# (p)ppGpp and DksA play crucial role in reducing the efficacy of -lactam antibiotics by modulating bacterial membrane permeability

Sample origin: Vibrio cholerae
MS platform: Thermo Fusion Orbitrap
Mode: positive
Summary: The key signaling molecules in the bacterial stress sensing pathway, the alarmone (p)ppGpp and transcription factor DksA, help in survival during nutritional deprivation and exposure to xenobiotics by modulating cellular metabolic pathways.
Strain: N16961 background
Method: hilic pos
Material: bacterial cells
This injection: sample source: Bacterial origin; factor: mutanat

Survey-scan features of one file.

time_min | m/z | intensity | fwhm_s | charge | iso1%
21.40 | 502.2437 | 7.8e3 | 78 | - | -
21.40 | 198.1601 | 7.5e3 | 64 | - | -
21.40 | 538.5938 | 6.1e3 | 28 | - | -
21.40 | 407.6917 | 5.4e3 | 59 | - | -
21.43 | 192.1383 | 1.7e4 | 43 | - | -
21.43 | 403.6970 | 5.7e3 | 64 | - | -
21.46 | 342.6831 | 6.5e3 | 62 | - | -
21.46 | 822.7546 | 5.5e3 | 16 | - | -
21.46 | 735.3697 | 5.4e3 | 41 | - | -
21.49 | 217.1071 | 5.3e3 | 43 | - | -
21.52 | 178.1227 | 3.7e4 | 53 | - | -
21.52 | 101.1074 | 8.4e3 | 122 | - | -
21.55 | 331.7618 | 7.8e3 | 126 | - | -
21.55 | 139.0696 | 5.7e3 | 59 | - | -
21.55 | 467.1679 | 5.5e3 | 14 | - | -
21.58 | 678.4004 | 7.6e3 | 94 | - | -
21.58 | 629.4896 | 7.2e3 | 98 | - | -
21.61 | 659.4400 | 7.3e3 | 110 | - | -
21.61 | 532.5325 | 6.1e3 | 60 | - | -
21.61 | 316.9205 | 5.8e3 | 11 | - | -
21.64 | 721.3932 | 7.9e3 | 94 | - | -
21.64 | 631.4868 | 6.0e3 | 27 | - | -
21.64 | 706.3537 | 5.7e3 | 25 | - | -
21.64 | 184.1808 | 5.7e3 | 69 | - | -
21.64 | 90.0551 | 5.3e3 | 21 | - | -
21.67 | 221.1384 | 6.4e3 | 74 | - | -
21.67 | 425.6631 | 5.8e3 | 57 | - | -
21.67 | 557.5540 | 5.4e3 | 12 | - | -
21.73 | 240.8662 | 6.1e3 | 80 | - | -
21.73 | 367.7048 | 5.8e3 | 30 | - | -
21.76 | 184.1445 | 4.5e4 | 119 | - | -
21.76 | 388.7314 | 5.9e3 | 129 | - | -
21.76 | 712.3455 | 5.2e3 | 53 | - | -
21.79 | 143.1180 | 7.5e4 | 114 | 1 | 9
21.85 | 330.9487 | 6.4e3 | 37 | - | -
21.88 | 407.6917 | 6.4e3 | 16 | - | -
21.88 | 403.1108 | 5.2e3 | 50 | - | -
21.91 | 680.3976 | 6.1e3 | 80 | - | -
21.91 | 978.1250 | 5.4e3 | 37 | - | -
21.91 | 583.5104 | 5.3e3 | 41 | - | -
